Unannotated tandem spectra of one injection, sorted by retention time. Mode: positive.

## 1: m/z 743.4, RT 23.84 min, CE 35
> 725.6=100
> 699.5=56
> 255.2=27
> 320.2=24
> 436.1=18
> 337.2=16
> 454.3=16
> 272.2=16
> 726.6=14
> 725.0=11
> 713.5=10
> 472.3=10
> 385.4=7
> 664.6=7
> 571.5=6
> 708.5=6
> 368.4=6
> 254.2=6
> 707.5=5
> 681.5=5
> 355.1=5
> 341.2=5

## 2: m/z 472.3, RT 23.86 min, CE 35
> 255.1=100
> 272.1=37
> 175.1=17
> 442.3=16
> 454.5=16
> 212.1=12
> 158.1=8
> 140.0=8
> 453.8=6
> 455.4=6
> 280.1=5
> 436.2=4
> 385.4=3
> 437.3=3
> 230.2=3
> 430.3=2

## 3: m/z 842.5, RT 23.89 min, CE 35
> 824.5=100
> 798.6=75
> 436.1=42
> 535.4=32
> 553.2=27
> 812.6=20
> 825.5=20
> 571.6=18
> 454.4=18
> 272.3=16
> 472.3=13
> 255.2=12
> 353.1=12
> 780.5=10
> 282.1=8
> 508.3=8
> 368.3=8
> 672.5=8
> 306.2=8
> 654.5=7
> 254.3=7
> 320.3=6

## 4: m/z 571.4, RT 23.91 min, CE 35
> 553.3=100
> 255.2=67
> 272.1=22
> 554.4=21
> 541.4=17
> 368.4=12
> 212.1=12
> 385.4=8
> 354.3=8
> 535.3=6
> 454.6=6
> 254.0=5
> 175.1=5
> 562.3=4
> 519.4=4
> 537.4=4
> 351.4=3
> 536.4=3
> 457.1=3
> 525.2=3
> 472.2=3
> 563.3=3

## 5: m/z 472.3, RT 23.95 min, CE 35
> 255.1=100
> 272.2=38
> 454.2=25
> 175.1=18
> 442.3=17
> 212.1=12
> 158.0=10
> 140.1=10
> 280.1=8
> 455.3=8
> 254.1=7
> 436.1=4
> 437.2=3
> 385.4=3
> 463.2=3
> 430.6=3
> 393.3=3
> 230.2=3
> 324.3=2
> 425.4=2
> 426.4=2
> 195.1=2

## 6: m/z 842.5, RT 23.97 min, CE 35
> 824.6=100
> 798.6=67
> 436.2=38
> 535.2=28
> 825.7=22
> 553.3=22
> 454.2=19
> 472.4=17
> 812.5=14
> 780.5=14
> 255.1=13
> 272.3=10
> 482.2=9
> 353.0=9
> 672.5=9
> 571.3=8
> 806.5=7
> 323.2=5
> 320.3=5
> 807.6=5
> 385.5=5
> 508.3=5

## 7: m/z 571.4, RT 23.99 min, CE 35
> 553.4=100
> 255.2=68
> 272.3=23
> 554.6=22
> 368.2=14
> 212.2=13
> 541.4=13
> 354.3=9
> 385.4=8
> 254.2=7
> 561.6=7
> 535.2=6
> 454.3=6
> 175.1=5
> 562.7=5
> 529.7=4
> 472.2=4
> 536.8=3
> 457.1=3
> 351.2=3
> 482.7=2
> 336.3=2

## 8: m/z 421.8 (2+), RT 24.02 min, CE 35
> 412.8=100
> 210.0=17
> 404.0=12
> 472.3=9
> 672.5=7
> 403.1=7
> 413.4=5
> 327.6=5
> 272.2=3
> 385.6=3
> 336.7=3
> 571.6=2
> 371.1=2
> 353.2=2

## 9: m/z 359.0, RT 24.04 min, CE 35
> 341.0=100
> 270.0=18
> 269.0=14
> 187.1=13
> 271.1=10
> 175.2=7
> 327.0=6
> 288.0=6
> 342.0=6
> 268.1=4
> 254.2=4
> 323.1=4
> 358.8=4
> 280.2=3
> 287.0=3
> 331.3=3
> 315.1=3
> 330.7=3
> 343.1=3
> 314.2=3
> 296.2=2
> 313.1=2

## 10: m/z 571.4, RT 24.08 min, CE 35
> 553.4=100
> 255.0=78
> 554.5=26
> 272.3=20
> 541.4=19
> 368.2=16
> 212.0=13
> 354.4=9
> 385.3=8
> 454.4=7
> 535.2=6
> 562.0=5
> 175.2=5
> 457.0=5
> 525.0=4
> 537.0=4
> 526.1=4
> 351.3=3
> 282.2=3
> 536.4=3
> 552.1=3
> 529.5=3

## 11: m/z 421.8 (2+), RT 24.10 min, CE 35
> 412.9=100
> 210.0=17
> 404.0=12
> 472.3=11
> 672.5=10
> 403.0=10
> 327.8=5
> 571.5=4
> 272.1=3
> 353.2=3
> 385.3=3
> 405.1=2
> 336.8=2

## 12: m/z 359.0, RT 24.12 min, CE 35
> 340.9=100
> 270.0=20
> 187.1=11
> 269.0=10
> 342.0=9
> 358.7=7
> 323.0=7
> 327.1=6
> 254.0=5
> 270.9=5
> 268.0=4
> 288.0=4
> 314.6=3
> 343.2=3
> 264.8=3
> 313.1=3
> 315.3=3
> 331.2=3
> 324.3=3
> 286.9=3
> 318.1=2

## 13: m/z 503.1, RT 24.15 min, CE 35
> 281.1=100
> 415.3=29
> 483.0=22
> 485.2=16
> 341.1=12
> 298.6=10
> 221.2=10
> 484.4=9
> 388.9=6
> 457.1=5
> 443.1=4
> 486.1=3
> 265.1=3
> 479.8=3
> 458.9=3
> 466.0=3
> 466.8=3
> 408.9=3
> 414.6=2
> 502.7=2
> 493.7=2
> 458.3=2

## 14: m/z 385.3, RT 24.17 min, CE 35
> 367.0=100
> 349.3=69
> 175.1=47
> 385.0=21
> 368.2=17
> 323.1=12
> 356.8=9
> 332.2=9
> 376.3=9
> 272.2=7
> 341.0=7
> 343.8=6
> 291.1=6
> 298.3=6
> 338.9=6
> 254.1=5
> 365.0=5
> 271.1=4
> 325.2=4
> 350.4=4
> 339.9=4
> 158.0=3

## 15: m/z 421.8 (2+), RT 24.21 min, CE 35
> 412.8=100
> 210.0=18
> 404.0=14
> 403.0=12
> 472.3=10
> 672.6=10
> 327.8=5
> 336.9=5
> 413.4=5
> 571.5=3
> 272.2=3
> 385.2=3
> 371.3=2

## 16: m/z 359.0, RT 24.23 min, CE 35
> 341.1=100
> 270.0=23
> 269.0=16
> 187.0=15
> 340.4=13
> 271.0=11
> 327.0=9
> 288.0=7
> 268.0=6
> 323.1=6
> 315.1=5
> 313.2=4
> 317.9=3
> 175.2=3
> 264.9=3
> 314.1=3
> 254.0=3
> 287.0=3
> 324.1=3
> 343.0=3
> 344.6=2
> 272.0=2

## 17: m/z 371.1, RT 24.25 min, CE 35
> 355.1=100
> 353.0=24
> 352.4=5
> 147.0=3
> 282.1=3
> 283.1=3
> 277.1=3
> 370.8=3
> 128.9=2

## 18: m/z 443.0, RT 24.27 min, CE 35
> 266.1=100
> 426.0=77
> 425.0=65
> 265.1=31
> 424.4=28
> 434.3=25
> 200.1=24
> 433.2=22
> 323.1=15
> 404.9=15
> 221.0=14
> 349.1=12
> 406.9=10
> 329.1=10
> 336.2=10
> 413.9=9
> 267.0=9
> 397.0=8
> 255.2=8
> 384.0=8
> 423.1=7
> 232.1=7

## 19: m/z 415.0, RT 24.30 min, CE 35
> 327.0=100
> 397.0=10
> 344.7=9
> 398.9=6
> 396.3=5
> 384.7=3
> 300.9=2

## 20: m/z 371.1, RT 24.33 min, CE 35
> 355.1=100
> 353.0=23
> 259.0=3
> 352.3=3
> 282.1=3
> 129.0=3
> 283.1=3
> 147.1=2
> 353.9=2

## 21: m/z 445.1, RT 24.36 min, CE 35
> 429.1=100
> 428.1=61
> 427.1=35
> 341.1=27
> 435.6=10
> 426.4=8
> 409.2=7
> 336.1=7
> 410.2=6
> 422.6=4
> 436.4=4
> 399.0=4
> 268.1=4
> 423.3=3
> 356.9=3
> 267.2=3
> 392.1=3
> 415.1=2
> 424.9=2

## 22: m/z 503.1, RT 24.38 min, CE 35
> 281.1=100
> 485.1=28
> 415.2=28
> 483.0=13
> 341.1=11
> 221.1=8
> 467.0=5
> 298.4=4
> 299.0=4
> 408.9=4
> 265.0=3
> 443.8=3
> 471.0=3
> 445.1=3
> 388.8=3
> 456.9=3
> 414.5=3
> 493.5=3
> 502.8=3
> 486.2=2
> 483.9=2

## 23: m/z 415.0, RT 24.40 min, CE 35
> 327.0=100
> 344.7=12
> 397.1=10
> 396.4=5
> 399.1=4
> 385.1=4
> 405.3=3
> 406.4=3
> 320.9=2

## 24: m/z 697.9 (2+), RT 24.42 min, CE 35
> 688.9=100
> 497.3=35
> 679.2=23
> 680.2=20
> 552.3=19
> 665.5=16
> 689.6=15
> 626.4=15
> 570.5=14
> 713.6=13
> 583.2=12
> 681.2=11
> 648.7=11
> 654.9=11
> 897.7=10
> 880.5=9
> 1025.6=9
> 638.7=9
> 590.0=8
> 561.8=8
> 898.4=8
> 655.8=7

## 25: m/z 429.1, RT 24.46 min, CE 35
> 341.0=100
> 419.9=21
> 411.0=8
> 318.9=6
> 358.8=5
> 358.1=5
> 410.4=4

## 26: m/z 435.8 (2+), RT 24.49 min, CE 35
> 743.6=100
> 744.6=25
> 427.0=20
> 672.4=18
> 417.1=14
> 418.0=10
> 472.3=7
> 571.5=5
> 673.5=5
> 771.5=4
> 426.2=4
> 399.3=3
> 300.2=3
> 323.0=3
> 324.2=3
> 320.9=3
> 381.1=2
> 416.4=2
> 408.1=2
> 435.9=2
> 391.0=2

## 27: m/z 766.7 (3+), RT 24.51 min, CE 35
> 949.9=100
> 714.4=87
> 755.3=75
> 748.2=61
> 400.4=52
> 885.6=36
> 749.4=35
> 950.7=34
> 871.6=32
> 941.1=26
> 1062.6=24
> 652.1=21
> 705.5=19
> 529.2=19
> 746.3=18
> 706.2=17
> 844.5=16
> 941.7=15
> 820.9=14
> 750.5=14
> 600.9=13
> 1087.5=12

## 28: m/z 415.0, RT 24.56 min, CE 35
> 327.0=100
> 397.0=10
> 344.8=7
> 396.4=7
> 399.1=5
> 344.1=4
> 386.3=3
> 385.0=3
> 374.0=2
> 300.9=2
> 379.1=2

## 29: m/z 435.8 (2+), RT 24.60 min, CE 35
> 743.5=100
> 744.6=31
> 672.5=15
> 426.8=15
> 417.9=9
> 472.3=7
> 417.0=5
> 427.5=5
> 323.0=5
> 673.6=4
> 399.2=3
> 571.4=3
> 725.5=2

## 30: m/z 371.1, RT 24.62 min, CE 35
> 355.0=100
> 353.1=17
> 352.4=4
> 283.1=3
> 146.8=3
> 281.0=3
> 129.1=2
> 259.0=2

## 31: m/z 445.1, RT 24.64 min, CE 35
> 429.0=100
> 427.9=40
> 426.9=34
> 341.0=22
> 409.2=6
> 435.5=5
> 268.1=4
> 350.8=4
> 436.5=4
> 335.9=3
> 422.7=3
> 410.1=2
> 399.1=2
> 358.9=2
> 389.1=2

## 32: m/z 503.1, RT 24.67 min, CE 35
> 281.1=100
> 415.1=24
> 484.6=12
> 485.3=10
> 341.0=10
> 483.0=7
> 221.0=5
> 409.0=4
> 298.1=4
> 298.9=3
> 459.1=3
> 265.0=3
> 389.1=3
> 482.1=3
> 427.2=2
> 443.4=2

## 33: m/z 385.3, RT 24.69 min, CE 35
> 367.0=100
> 349.3=80
> 175.0=71
> 385.0=27
> 368.1=24
> 366.4=17
> 340.7=17
> 343.8=16
> 323.2=14
> 272.3=9
> 298.1=9
> 291.0=8
> 313.0=8
> 339.1=7
> 365.0=6
> 350.2=6
> 357.9=6
> 157.3=5
> 270.2=5
> 376.5=5
> 299.0=5
> 356.9=5

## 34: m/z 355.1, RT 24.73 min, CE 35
> 267.0=100
> 284.9=14
> 339.2=4
> 337.0=3

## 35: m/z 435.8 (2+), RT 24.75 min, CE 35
> 743.5=100
> 744.5=24
> 672.5=18
> 426.8=17
> 417.0=13
> 417.9=10
> 673.5=7
> 427.4=7
> 472.3=5
> 322.9=5
> 321.0=5
> 725.6=3
> 391.3=3
> 399.0=3
> 340.9=3
> 571.5=3
> 300.3=2
> 400.3=2
> 381.3=2
> 419.0=2

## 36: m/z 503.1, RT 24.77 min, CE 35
> 281.0=100
> 415.2=29
> 484.6=14
> 485.3=13
> 482.9=10
> 221.1=9
> 298.2=7
> 341.2=6
> 414.6=6
> 493.4=5
> 265.1=5
> 298.9=4
> 409.1=4
> 456.8=4
> 340.6=4
> 486.0=4
> 467.0=3
> 389.1=3
> 457.6=3
> 481.9=2
> 359.0=2
> 472.4=2

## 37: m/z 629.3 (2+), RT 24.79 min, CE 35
> 580.0=100
> 513.4=40
> 611.2=26
> 1061.7=25
> 610.4=22
> 593.3=17
> 514.6=17
> 502.5=17
> 601.3=14
> 618.4=14
> 817.6=12
> 620.4=12
> 403.3=11
> 608.9=9
> 272.2=9
> 657.5=9
> 612.3=9
> 565.6=8
> 304.2=8
> 730.4=8
> 946.5=8
> 503.6=7

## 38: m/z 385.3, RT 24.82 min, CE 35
> 366.9=100
> 349.2=71
> 175.0=54
> 368.0=19
> 385.0=16
> 339.0=10
> 357.0=8
> 290.9=6
> 344.0=6
> 291.9=6
> 272.2=6
> 282.0=6
> 271.2=6
> 298.2=6
> 376.2=5
> 350.3=5
> 255.1=5
> 332.3=5
> 341.1=5
> 365.1=4
> 343.1=4
> 331.0=4

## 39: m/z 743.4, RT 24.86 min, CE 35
> 725.5=100
> 699.5=53
> 255.1=25
> 320.2=18
> 726.6=17
> 272.2=15
> 454.3=12
> 436.3=12
> 713.5=10
> 472.3=9
> 337.2=9
> 681.5=7
> 707.4=6
> 664.4=6
> 385.4=6
> 571.5=5
> 708.4=5
> 355.0=4
> 254.0=4
> 341.3=4
> 336.5=3
> 427.3=3

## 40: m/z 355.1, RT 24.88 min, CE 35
> 266.9=100
> 284.9=13
> 339.1=4
> 337.0=3

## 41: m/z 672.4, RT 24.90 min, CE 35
> 628.5=100
> 255.2=39
> 654.5=28
> 655.5=18
> 272.2=13
> 637.5=8
> 593.5=7
> 642.4=7
> 610.5=7
> 653.8=6
> 383.0=6
> 270.1=5
> 368.2=5
> 212.2=5
> 385.5=5
> 472.4=4
> 455.3=4
> 638.5=4
> 619.5=4
> 625.5=3
> 630.5=3
> 288.2=3

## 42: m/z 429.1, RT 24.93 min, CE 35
> 341.0=100
> 419.8=11
> 358.7=9
> 411.0=5
> 318.9=5
> 420.5=3
> 357.6=3
> 410.3=2

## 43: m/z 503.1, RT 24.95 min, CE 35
> 281.1=100
> 415.1=21
> 485.1=14
> 341.0=9
> 484.3=8
> 221.1=8
> 483.0=6
> 493.9=5
> 486.2=5
> 467.0=4
> 298.1=3
> 408.8=3
> 502.8=3
> 265.0=2
> 494.6=2
> 299.0=2

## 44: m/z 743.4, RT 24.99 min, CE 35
> 725.5=100
> 699.4=51
> 255.2=25
> 272.2=19
> 726.5=18
> 320.1=17
> 436.1=16
> 454.3=13
> 337.2=11
> 713.6=9
> 472.3=7
> 664.5=7
> 681.4=7
> 368.3=7
> 254.3=6
> 571.4=6
> 355.3=5
> 341.3=5
> 385.3=4
> 408.2=4
> 326.3=4
> 708.6=4

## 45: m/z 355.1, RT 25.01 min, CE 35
> 267.0=100
> 284.9=15
> 336.9=4
> 339.1=4

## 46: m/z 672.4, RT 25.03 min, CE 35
> 628.4=100
> 255.1=37
> 654.6=30
> 655.5=16
> 272.2=16
> 637.4=10
> 654.0=9
> 270.2=6
> 385.4=6
> 642.6=6
> 472.4=6
> 593.4=5
> 454.3=4
> 638.3=4
> 619.5=4
> 625.7=3
> 636.4=3
> 610.6=3
> 368.2=3
> 611.5=3
> 437.4=3
> 355.1=3

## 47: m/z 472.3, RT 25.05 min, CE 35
> 255.2=100
> 272.1=45
> 454.2=45
> 175.1=21
> 442.3=18
> 455.3=13
> 254.2=13
> 212.1=12
> 158.2=10
> 140.1=8
> 437.2=6
> 385.2=6
> 436.1=5
> 463.1=5
> 425.6=5
> 430.3=5
> 230.2=4
> 393.1=3
> 280.2=3
> 324.2=3
> 157.2=3
> 453.3=3

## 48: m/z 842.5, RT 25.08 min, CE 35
> 824.6=100
> 798.6=72
> 436.1=58
> 535.3=32
> 553.4=25
> 672.4=22
> 255.2=20
> 812.4=20
> 482.2=20
> 571.2=17
> 472.3=16
> 272.2=15
> 353.0=14
> 823.7=13
> 780.4=12
> 454.4=12
> 825.8=11
> 422.1=10
> 800.7=10
> 337.0=9
> 807.8=8
> 507.0=8

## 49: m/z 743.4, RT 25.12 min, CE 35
> 725.5=100
> 699.5=44
> 320.1=20
> 436.2=18
> 337.1=15
> 726.5=14
> 255.4=14
> 272.3=13
> 254.8=12
> 713.5=11
> 454.3=11
> 385.4=7
> 472.4=6
> 664.6=6
> 681.4=6
> 368.3=5
> 355.2=5
> 708.4=5
> 341.4=5
> 571.5=5
> 707.5=5
> 701.6=3

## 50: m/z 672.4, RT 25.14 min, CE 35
> 628.5=100
> 255.0=36
> 654.5=26
> 655.5=19
> 272.2=12
> 637.5=8
> 270.3=8
> 642.4=7
> 653.8=6
> 610.5=6
> 212.1=6
> 472.2=6
> 636.6=5
> 368.2=5
> 611.6=5
> 385.3=4
> 593.4=4
> 619.4=4
> 311.3=3
> 383.0=3
> 592.6=3
> 627.0=3

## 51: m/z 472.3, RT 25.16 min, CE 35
> 255.0=100
> 272.2=44
> 454.1=31
> 175.1=19
> 442.4=18
> 212.2=11
> 455.3=9
> 158.0=9
> 140.2=8
> 280.3=4
> 430.2=4
> 436.3=4
> 230.1=4
> 437.4=4
> 385.2=3
> 393.5=3
> 462.6=3
> 425.8=2
> 378.0=2
> 368.4=2
> 451.4=2
> 426.6=2

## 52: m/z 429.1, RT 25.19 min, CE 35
> 341.1=100
> 419.9=12
> 358.6=10
> 410.8=9
> 319.0=5
> 357.5=3

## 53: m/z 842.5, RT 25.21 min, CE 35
> 824.7=100
> 798.6=83
> 436.2=46
> 824.1=34
> 825.6=27
> 553.5=23
> 535.4=18
> 812.8=17
> 272.1=16
> 255.3=16
> 385.3=15
> 454.1=14
> 780.6=13
> 807.8=11
> 806.9=10
> 508.4=9
> 337.1=9
> 282.1=8
> 254.2=8
> 323.0=8
> 371.4=8
> 777.3=7

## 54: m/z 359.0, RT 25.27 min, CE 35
> 341.0=100
> 270.1=19
> 270.9=10
> 327.1=8
> 187.1=8
> 269.0=6
> 342.2=6
> 268.0=5
> 359.0=4
> 331.1=4
> 288.2=3
> 287.0=3
> 175.1=3
> 312.6=3
> 314.3=3
> 313.4=3
> 286.3=2
> 265.0=2
> 317.8=2
> 315.1=2
> 280.2=2

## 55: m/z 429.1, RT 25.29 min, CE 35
> 341.0=100
> 420.0=14
> 410.9=8
> 358.9=5
> 358.0=5
> 318.9=4

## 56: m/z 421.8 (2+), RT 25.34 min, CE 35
> 412.8=100
> 403.0=16
> 404.0=15
> 472.3=11
> 672.5=7
> 210.1=6
> 327.9=5
> 385.3=4
> 571.3=4
> 336.7=4
> 371.2=3
> 405.0=3
> 353.0=2
> 272.3=2

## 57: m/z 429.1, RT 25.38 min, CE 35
> 341.1=100
> 358.5=11
> 419.9=11
> 411.0=7
> 318.9=6
> 410.3=3

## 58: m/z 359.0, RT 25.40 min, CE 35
> 341.0=100
> 270.0=23
> 269.0=14
> 187.1=10
> 326.8=9
> 359.0=6
> 271.0=6
> 288.0=5
> 342.0=5
> 268.0=4
> 342.8=4
> 175.1=3
> 317.9=3
> 286.9=3
> 254.3=3
> 296.8=3
> 311.3=3
> 331.2=2
> 313.1=2

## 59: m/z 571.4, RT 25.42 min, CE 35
> 553.4=100
> 255.1=62
> 554.3=28
> 552.8=27
> 272.3=22
> 368.4=16
> 541.5=11
> 212.2=10
> 385.3=10
> 535.1=9
> 550.8=9
> 561.3=8
> 354.2=7
> 551.9=7
> 454.3=7
> 175.2=6
> 254.1=6
> 351.4=6
> 457.2=5
> 532.9=5
> 563.1=5
> 529.3=5

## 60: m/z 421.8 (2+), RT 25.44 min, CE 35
> 413.0=100
> 403.1=14
> 404.0=13
> 672.4=9
> 472.4=7
> 327.9=6
> 210.1=6
> 402.3=4
> 405.1=3
> 385.2=3
> 371.2=3
> 336.8=3
> 386.1=3
> 440.1=2
> 571.4=2

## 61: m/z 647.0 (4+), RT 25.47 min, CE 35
> 784.1=100
> 628.6=53
> 622.8=39
> 611.1=38
> 618.2=31
> 637.6=26
> 746.6=24
> 890.9=23
> 707.4=18
> 747.3=18
> 823.4=16
> 394.9=16
> 532.7=15
> 740.7=14
> 629.5=14
> 337.2=13
> 778.3=13
> 744.6=13
> 785.0=12
> 750.3=11
> 786.6=11
> 1066.5=11

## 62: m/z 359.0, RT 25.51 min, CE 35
> 341.0=100
> 270.1=18
> 269.1=12
> 271.0=9
> 268.3=7
> 187.1=7
> 358.8=6
> 327.0=6
> 342.1=6
> 175.1=5
> 323.1=4
> 343.0=4
> 287.7=4
> 254.1=4
> 265.1=4
> 331.3=3
> 315.0=3
> 267.5=3
> 313.1=2
> 318.0=2
> 288.9=2

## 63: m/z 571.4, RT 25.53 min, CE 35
> 553.4=100
> 255.2=81
> 554.4=44
> 552.7=30
> 272.2=27
> 562.0=24
> 368.4=21
> 541.3=20
> 212.3=18
> 457.0=12
> 536.7=12
> 534.8=10
> 385.4=10
> 454.4=9
> 354.2=9
> 560.9=9
> 535.6=8
> 437.1=7
> 485.9=7
> 449.8=6
> 435.1=6
> 524.9=6

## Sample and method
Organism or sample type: Homo sapiens
Mass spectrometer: Thermo LTQ XL
Sample: material: sweat; treatment: exercise on treadmill; method: gel loaded with 2ug_Protein; fraction: gel slice B; chromatography: Reversed phase; Easy-Spray PepMap 50µm x 150µm, 100Å, 2µm
Study: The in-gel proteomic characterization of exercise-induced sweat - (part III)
